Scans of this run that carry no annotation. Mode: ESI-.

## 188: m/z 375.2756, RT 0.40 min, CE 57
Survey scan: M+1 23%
strong (25-100%): 166.865, 206.756, 209.800, 254.876

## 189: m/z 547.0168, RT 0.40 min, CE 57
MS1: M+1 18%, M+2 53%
strong (25-100%): 73.989, 102.000, 127.157, 151.018, 516.721

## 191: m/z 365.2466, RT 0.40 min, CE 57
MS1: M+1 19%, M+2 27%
strong (25-100%): 71.081, 180.042, 190.995, 318.152

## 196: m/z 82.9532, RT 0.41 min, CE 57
strong (25-100%): 82.953
medium (5-25%): 66.958
weak (0-5%): 50.963

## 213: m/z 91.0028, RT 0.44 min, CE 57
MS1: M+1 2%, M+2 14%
strong (25-100%): 52.021, 53.898, 66.838, 71.893, 75.597, 79.384

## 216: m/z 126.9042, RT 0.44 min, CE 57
strong (25-100%): 79.956, 80.964, 126.904
medium (5-25%): 63.961

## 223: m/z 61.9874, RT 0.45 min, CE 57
strong (25-100%): 61.987

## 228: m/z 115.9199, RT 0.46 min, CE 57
strong (25-100%): 99.925, 115.920
medium (5-25%): 55.614
weak (0-5%): 60.515, 66.279

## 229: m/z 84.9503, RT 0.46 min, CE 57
strong (25-100%): 84.950
medium (5-25%): 68.955
weak (0-5%): 52.960, 80.035

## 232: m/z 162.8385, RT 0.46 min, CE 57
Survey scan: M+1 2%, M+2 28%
strong (25-100%): 162.839
medium (5-25%): 163.059
weak (0-5%): 162.879, 163.040

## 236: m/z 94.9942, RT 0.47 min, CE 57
strong (25-100%): 94.994
medium (5-25%): 76.969

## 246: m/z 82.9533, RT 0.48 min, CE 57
strong (25-100%): 82.953
medium (5-25%): 66.958

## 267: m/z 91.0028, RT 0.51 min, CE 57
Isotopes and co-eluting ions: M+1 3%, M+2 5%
strong (25-100%): 57.334, 73.434, 75.828, 78.440, 78.704, 84.623

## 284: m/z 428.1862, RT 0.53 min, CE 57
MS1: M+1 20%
strong (25-100%): 428.187
medium (5-25%): 126.056, 130.087, 140.090, 200.038, 227.140

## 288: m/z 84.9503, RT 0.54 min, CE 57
strong (25-100%): 84.950
medium (5-25%): 68.955
weak (0-5%): 52.960

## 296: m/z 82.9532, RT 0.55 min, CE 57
strong (25-100%): 82.953
medium (5-25%): 66.958

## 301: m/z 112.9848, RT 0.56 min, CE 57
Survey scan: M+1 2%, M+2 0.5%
strong (25-100%): 68.995
weak (0-5%): 112.985

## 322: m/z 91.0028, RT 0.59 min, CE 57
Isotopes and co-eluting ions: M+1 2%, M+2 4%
strong (25-100%): 69.028, 69.439, 70.966, 78.522

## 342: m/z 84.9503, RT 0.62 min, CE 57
strong (25-100%): 84.950
medium (5-25%): 68.955
weak (0-5%): 52.960, 53.074

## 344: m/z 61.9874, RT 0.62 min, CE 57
strong (25-100%): 61.987

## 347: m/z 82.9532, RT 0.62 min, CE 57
strong (25-100%): 82.953
medium (5-25%): 66.958

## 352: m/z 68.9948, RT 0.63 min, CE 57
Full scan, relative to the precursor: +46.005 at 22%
strong (25-100%): 68.995
weak (0-5%): 53.903

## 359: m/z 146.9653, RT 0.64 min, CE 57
strong (25-100%): 61.987
medium (5-25%): 87.924, 102.948, 123.945
weak (0-5%): 68.995

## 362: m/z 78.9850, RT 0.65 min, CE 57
strong (25-100%): 63.962
medium (5-25%): 78.985

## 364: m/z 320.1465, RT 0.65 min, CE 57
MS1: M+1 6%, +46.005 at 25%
strong (25-100%): 61.987
medium (5-25%): 257.151
weak (0-5%): 99.947, 246.858

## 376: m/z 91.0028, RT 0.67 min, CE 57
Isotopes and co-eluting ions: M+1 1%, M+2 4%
strong (25-100%): 54.141, 65.716, 77.281

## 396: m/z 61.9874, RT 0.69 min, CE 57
strong (25-100%): 61.987

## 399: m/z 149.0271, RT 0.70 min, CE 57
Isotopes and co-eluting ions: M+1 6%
strong (25-100%): 71.568, 103.009, 103.194, 119.503

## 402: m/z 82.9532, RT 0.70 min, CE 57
strong (25-100%): 82.953
medium (5-25%): 66.958

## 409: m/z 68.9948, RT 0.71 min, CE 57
strong (25-100%): 68.995

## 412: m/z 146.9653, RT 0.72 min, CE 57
strong (25-100%): 61.987
medium (5-25%): 102.948
weak (0-5%): 87.925

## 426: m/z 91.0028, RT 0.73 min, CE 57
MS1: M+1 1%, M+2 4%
strong (25-100%): 50.392, 78.838, 88.630

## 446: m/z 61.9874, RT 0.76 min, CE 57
strong (25-100%): 61.987

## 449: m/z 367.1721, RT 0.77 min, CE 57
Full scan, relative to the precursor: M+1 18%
strong (25-100%): 77.138, 118.480, 183.082, 242.735, 257.009
medium (5-25%): 52.844, 75.324

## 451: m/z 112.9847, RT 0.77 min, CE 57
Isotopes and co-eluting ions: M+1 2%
strong (25-100%): 68.995

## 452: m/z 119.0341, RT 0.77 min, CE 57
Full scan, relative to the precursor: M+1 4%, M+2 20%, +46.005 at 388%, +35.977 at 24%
strong (25-100%): 84.021

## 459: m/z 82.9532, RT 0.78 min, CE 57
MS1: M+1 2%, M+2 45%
strong (25-100%): 82.953
medium (5-25%): 66.958

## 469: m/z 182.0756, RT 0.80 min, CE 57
strong (25-100%): 138.056, 138.085, 182.076
medium (5-25%): 75.101, 108.045

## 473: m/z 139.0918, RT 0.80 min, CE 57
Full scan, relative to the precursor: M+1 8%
strong (25-100%): 139.092
medium (5-25%): 66.477, 102.090

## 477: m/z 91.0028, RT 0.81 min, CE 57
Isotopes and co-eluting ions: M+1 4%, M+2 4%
strong (25-100%): 57.460, 59.721, 67.642, 82.416

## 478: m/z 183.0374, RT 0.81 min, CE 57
strong (25-100%): 139.092

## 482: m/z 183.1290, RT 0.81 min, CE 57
strong (25-100%): 139.092

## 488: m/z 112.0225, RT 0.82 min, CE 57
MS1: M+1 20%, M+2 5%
strong (25-100%): 112.023
medium (5-25%): 58.874, 73.719
weak (0-5%): 53.979

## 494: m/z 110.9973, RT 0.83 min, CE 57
strong (25-100%): 51.802, 64.043, 68.779, 74.156

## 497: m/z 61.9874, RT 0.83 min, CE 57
strong (25-100%): 61.987

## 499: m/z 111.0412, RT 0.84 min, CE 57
strong (25-100%): 62.742, 68.864, 69.671, 74.407, 86.337

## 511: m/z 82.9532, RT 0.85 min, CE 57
strong (25-100%): 82.953
medium (5-25%): 66.958

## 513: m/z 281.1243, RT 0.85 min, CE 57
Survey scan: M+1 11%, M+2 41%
strong (25-100%): 78.417, 93.604, 103.139

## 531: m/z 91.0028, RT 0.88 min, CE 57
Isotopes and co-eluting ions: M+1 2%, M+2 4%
strong (25-100%): 51.810, 53.699, 55.552, 85.370, 88.428

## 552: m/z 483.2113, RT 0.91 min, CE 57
strong (25-100%): 241.119
medium (5-25%): 52.030, 181.097, 443.054

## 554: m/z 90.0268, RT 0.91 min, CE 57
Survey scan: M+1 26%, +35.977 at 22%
strong (25-100%): 90.027
medium (5-25%): 65.355, 69.327, 82.424

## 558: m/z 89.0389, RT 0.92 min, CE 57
strong (25-100%): 51.021, 71.013, 87.008

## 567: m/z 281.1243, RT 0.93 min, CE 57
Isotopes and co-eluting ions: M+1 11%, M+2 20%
strong (25-100%): 61.987, 77.910, 251.077
medium (5-25%): 253.316

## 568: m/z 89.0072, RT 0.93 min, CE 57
strong (25-100%): 60.599, 69.135, 71.013, 79.351, 87.008

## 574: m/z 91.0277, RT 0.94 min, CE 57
strong (25-100%): 91.028
medium (5-25%): 57.273, 63.012

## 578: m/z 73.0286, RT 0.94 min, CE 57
strong (25-100%): 73.029
weak (0-5%): 52.894, 53.792, 54.914, 60.450

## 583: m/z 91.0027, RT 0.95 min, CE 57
strong (25-100%): 50.782, 53.943, 60.524, 84.611

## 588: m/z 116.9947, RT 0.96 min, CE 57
strong (25-100%): 73.029
medium (5-25%): 99.008

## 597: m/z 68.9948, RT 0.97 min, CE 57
strong (25-100%): 68.995
weak (0-5%): 50.671

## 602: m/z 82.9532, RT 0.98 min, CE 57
strong (25-100%): 82.953
medium (5-25%): 66.958

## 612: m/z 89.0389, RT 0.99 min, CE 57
strong (25-100%): 79.899, 84.017, 84.950, 87.008

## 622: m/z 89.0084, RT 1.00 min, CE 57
strong (25-100%): 67.105

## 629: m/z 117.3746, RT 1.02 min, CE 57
strong (25-100%): 73.029
medium (5-25%): 99.008

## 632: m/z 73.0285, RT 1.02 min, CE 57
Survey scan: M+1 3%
strong (25-100%): 73.029
weak (0-5%): 51.306, 54.372, 56.653

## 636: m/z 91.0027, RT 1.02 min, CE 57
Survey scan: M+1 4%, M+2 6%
strong (25-100%): 56.187

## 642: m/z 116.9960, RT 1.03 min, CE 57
strong (25-100%): 73.029
medium (5-25%): 99.008

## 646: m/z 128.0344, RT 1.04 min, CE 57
strong (25-100%): 128.034
medium (5-25%): 59.548, 66.660, 69.353, 77.188, 79.956, 95.729, 115.840, 125.766

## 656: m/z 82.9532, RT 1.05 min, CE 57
strong (25-100%): 82.953
medium (5-25%): 66.958

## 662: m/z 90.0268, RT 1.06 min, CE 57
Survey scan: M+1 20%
strong (25-100%): 90.027
medium (5-25%): 57.641, 60.048

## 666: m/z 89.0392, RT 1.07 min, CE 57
strong (25-100%): 76.115, 87.008

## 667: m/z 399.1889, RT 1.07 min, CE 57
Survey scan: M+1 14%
strong (25-100%): 72.142, 85.261, 87.370, 98.194, 130.087, 274.060, 362.482, 391.710

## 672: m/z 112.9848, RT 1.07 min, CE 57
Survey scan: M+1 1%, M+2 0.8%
strong (25-100%): 68.995
weak (0-5%): 112.985

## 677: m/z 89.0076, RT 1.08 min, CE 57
strong (25-100%): 67.000, 71.013, 86.003

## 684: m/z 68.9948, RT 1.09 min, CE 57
strong (25-100%): 68.995
medium (5-25%): 56.442

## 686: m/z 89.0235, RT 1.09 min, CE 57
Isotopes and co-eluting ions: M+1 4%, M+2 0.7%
strong (25-100%): 89.024
medium (5-25%): 61.272

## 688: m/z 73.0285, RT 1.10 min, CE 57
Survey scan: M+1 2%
strong (25-100%): 73.029

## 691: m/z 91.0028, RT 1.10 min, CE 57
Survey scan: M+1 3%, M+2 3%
strong (25-100%): 51.076, 59.089, 77.864

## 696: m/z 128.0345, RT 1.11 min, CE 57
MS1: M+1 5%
strong (25-100%): 128.034
medium (5-25%): 50.802, 62.025, 75.820, 86.844

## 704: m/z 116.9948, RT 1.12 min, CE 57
strong (25-100%): 73.029
medium (5-25%): 99.008

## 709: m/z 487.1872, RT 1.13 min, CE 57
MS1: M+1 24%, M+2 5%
strong (25-100%): 53.962, 55.752, 58.556, 58.748, 61.457, 71.635, 129.068, 168.414

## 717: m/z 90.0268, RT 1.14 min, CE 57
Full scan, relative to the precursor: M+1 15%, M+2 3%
strong (25-100%): 90.027

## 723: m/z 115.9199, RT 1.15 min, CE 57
strong (25-100%): 99.925, 115.920
medium (5-25%): 65.042, 111.944

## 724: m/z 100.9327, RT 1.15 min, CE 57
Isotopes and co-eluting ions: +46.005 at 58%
strong (25-100%): 61.810, 69.636, 75.819, 85.382, 100.933

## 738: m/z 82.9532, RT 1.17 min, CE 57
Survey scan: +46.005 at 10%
strong (25-100%): 82.953
medium (5-25%): 66.958
weak (0-5%): 55.699, 63.810, 65.201

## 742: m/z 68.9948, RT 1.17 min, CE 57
strong (25-100%): 68.995

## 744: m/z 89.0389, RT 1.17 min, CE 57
strong (25-100%): 58.891, 71.013, 87.008

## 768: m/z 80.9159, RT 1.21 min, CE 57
strong (25-100%): 80.916
weak (0-5%): 80.964

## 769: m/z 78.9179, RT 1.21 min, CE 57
strong (25-100%): 78.918
weak (0-5%): 63.961

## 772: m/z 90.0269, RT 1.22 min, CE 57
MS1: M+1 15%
strong (25-100%): 90.027
medium (5-25%): 52.109, 73.249, 74.007, 76.380, 81.918

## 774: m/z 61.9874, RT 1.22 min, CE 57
strong (25-100%): 61.987
weak (0-5%): 54.507

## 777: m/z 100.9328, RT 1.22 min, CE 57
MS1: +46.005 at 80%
strong (25-100%): 58.849, 68.326, 70.779, 72.709, 98.325, 100.933

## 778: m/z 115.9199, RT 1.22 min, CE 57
strong (25-100%): 99.925, 115.920
medium (5-25%): 54.033

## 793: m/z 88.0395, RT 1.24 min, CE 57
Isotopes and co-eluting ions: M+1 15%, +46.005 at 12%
strong (25-100%): 88.039
medium (5-25%): 68.739, 78.933, 83.328

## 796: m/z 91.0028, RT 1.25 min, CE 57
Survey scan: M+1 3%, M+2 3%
strong (25-100%): 70.690, 79.756, 81.064

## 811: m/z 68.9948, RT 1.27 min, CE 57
strong (25-100%): 68.995
medium (5-25%): 55.661

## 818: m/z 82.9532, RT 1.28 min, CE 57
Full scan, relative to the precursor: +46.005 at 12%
strong (25-100%): 82.953
medium (5-25%): 66.958
weak (0-5%): 64.656

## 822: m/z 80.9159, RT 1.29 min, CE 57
strong (25-100%): 80.916

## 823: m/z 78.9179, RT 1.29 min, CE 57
strong (25-100%): 78.918

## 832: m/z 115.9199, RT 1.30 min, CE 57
strong (25-100%): 99.925, 115.920
medium (5-25%): 52.275, 69.578, 83.541, 86.597

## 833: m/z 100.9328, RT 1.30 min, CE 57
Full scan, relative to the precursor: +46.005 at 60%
strong (25-100%): 78.021, 81.985, 100.933

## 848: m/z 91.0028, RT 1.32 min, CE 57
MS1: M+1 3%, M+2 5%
strong (25-100%): 62.907, 74.804, 76.366, 82.426

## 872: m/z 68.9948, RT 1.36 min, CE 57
strong (25-100%): 68.995
medium (5-25%): 50.102

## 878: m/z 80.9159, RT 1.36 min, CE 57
strong (25-100%): 80.916

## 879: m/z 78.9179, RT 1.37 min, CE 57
strong (25-100%): 78.918

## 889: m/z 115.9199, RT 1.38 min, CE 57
strong (25-100%): 99.925, 115.920
medium (5-25%): 64.815, 100.839, 109.597

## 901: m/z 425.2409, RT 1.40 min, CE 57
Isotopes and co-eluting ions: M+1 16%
strong (25-100%): 213.124, 425.242
medium (5-25%): 308.904, 409.344

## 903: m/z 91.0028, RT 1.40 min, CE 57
strong (25-100%): 55.205, 66.704

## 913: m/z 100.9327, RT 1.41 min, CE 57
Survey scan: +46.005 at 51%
strong (25-100%): 62.534, 74.853, 77.973, 100.932

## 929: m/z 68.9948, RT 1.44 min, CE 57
strong (25-100%): 68.995

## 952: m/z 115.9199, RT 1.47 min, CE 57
strong (25-100%): 99.925, 115.920
medium (5-25%): 104.951

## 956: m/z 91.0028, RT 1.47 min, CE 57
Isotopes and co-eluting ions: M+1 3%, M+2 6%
strong (25-100%): 56.181, 57.389, 58.354

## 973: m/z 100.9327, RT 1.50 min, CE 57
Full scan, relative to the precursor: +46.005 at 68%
strong (25-100%): 66.080, 92.946, 100.933

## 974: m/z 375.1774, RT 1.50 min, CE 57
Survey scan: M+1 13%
strong (25-100%): 82.921, 133.050, 151.109, 202.858, 241.120

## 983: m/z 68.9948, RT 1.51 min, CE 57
strong (25-100%): 68.995
weak (0-5%): 53.909, 55.627, 62.917

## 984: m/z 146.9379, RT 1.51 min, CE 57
strong (25-100%): 68.995, 85.028, 87.925, 102.948, 106.103

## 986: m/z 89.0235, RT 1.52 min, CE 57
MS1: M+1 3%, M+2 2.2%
strong (25-100%): 89.023
weak (0-5%): 58.641

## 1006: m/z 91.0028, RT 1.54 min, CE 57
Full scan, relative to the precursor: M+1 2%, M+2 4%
strong (25-100%): 58.370, 72.633, 83.966

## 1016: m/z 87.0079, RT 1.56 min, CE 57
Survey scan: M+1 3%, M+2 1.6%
strong (25-100%): 87.008
medium (5-25%): 67.414, 72.448, 79.401

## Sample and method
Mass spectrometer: Thermo Q Exactive HF hybrid Orbitrap
Material: bacterial growth medium
Dose: 20 µM
Medium: Brain Heart Infusion
Run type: medium control
Treatment: Lofexidinehydrochloride
Run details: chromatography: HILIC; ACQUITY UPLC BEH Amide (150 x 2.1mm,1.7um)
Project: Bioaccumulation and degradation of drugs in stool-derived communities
